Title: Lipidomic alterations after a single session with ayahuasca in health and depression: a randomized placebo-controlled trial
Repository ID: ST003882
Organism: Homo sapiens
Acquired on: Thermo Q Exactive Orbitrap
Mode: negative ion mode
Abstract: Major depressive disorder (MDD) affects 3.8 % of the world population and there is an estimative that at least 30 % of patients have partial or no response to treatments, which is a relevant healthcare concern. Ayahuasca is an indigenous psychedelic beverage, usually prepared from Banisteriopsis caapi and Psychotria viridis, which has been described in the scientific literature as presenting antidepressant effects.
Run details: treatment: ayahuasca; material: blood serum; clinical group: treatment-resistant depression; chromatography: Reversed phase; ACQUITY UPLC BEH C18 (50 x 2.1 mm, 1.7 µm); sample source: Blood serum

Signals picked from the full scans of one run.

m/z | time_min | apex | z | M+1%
585.486 | 4.46 | 2.8e5 | - | -
317.225 | 4.46 | 1.7e5 | - | -
527.256 | 4.46 | 1.5e5 | - | -
341.205 | 4.46 | 1.4e5 | - | -
173.045 | 4.46 | 1.1e5 | - | -
470.261 | 4.46 | 1.1e5 | - | -
581.250 | 4.46 | 1.1e5 | - | -
141.092 | 4.46 | 9.7e4 | - | -
423.260 | 4.47 | 5.6e5 | 1 | 33
563.505 | 4.47 | 5.6e5 | 1 | 49
449.276 | 4.47 | 4.7e5 | 1 | 48
349.236 | 4.47 | 3.7e5 | - | -
282.236 | 4.47 | 3.4e5 | - | -
379.225 | 4.47 | 3.2e5 | - | -
339.208 | 4.47 | 2.7e5 | - | -
366.226 | 4.47 | 2.7e5 | - | -
597.227 | 4.47 | 2.5e5 | - | -
586.490 | 4.47 | 2.1e5 | - | -
425.222 | 4.47 | 1.2e5 | - | -
301.166 | 4.47 | 1.1e5 | - | -
241.181 | 4.47 | 1.1e5 | - | -
275.027 | 4.47 | 9.5e4 | - | -
279.918 | 4.48 | 2.5e5 | - | -
327.254 | 4.48 | 2.4e5 | - | -
341.270 | 4.48 | 2.2e5 | - | -
661.472 | 4.48 | 1.7e5 | - | -
381.032 | 4.48 | 1.4e5 | - | -
603.244 | 4.48 | 1.3e5 | - | -
512.838 | 4.48 | 1.3e5 | - | -
327.181 | 4.48 | 1.2e5 | - | -
218.963 | 4.48 | 1.2e5 | - | -
131.071 | 4.48 | 1.1e5 | - | -
679.230 | 4.48 | 1.1e5 | - | -
187.134 | 4.48 | 9.5e4 | - | -
125.043 | 4.48 | 8.9e4 | - | -
217.086 | 4.48 | 8.9e4 | - | -
140.986 | 4.49 | 1.5e5 | - | -
140.913 | 4.49 | 1.4e5 | - | -
316.925 | 4.49 | 1.2e5 | - | -
418.913 | 4.49 | 1.2e5 | - | -
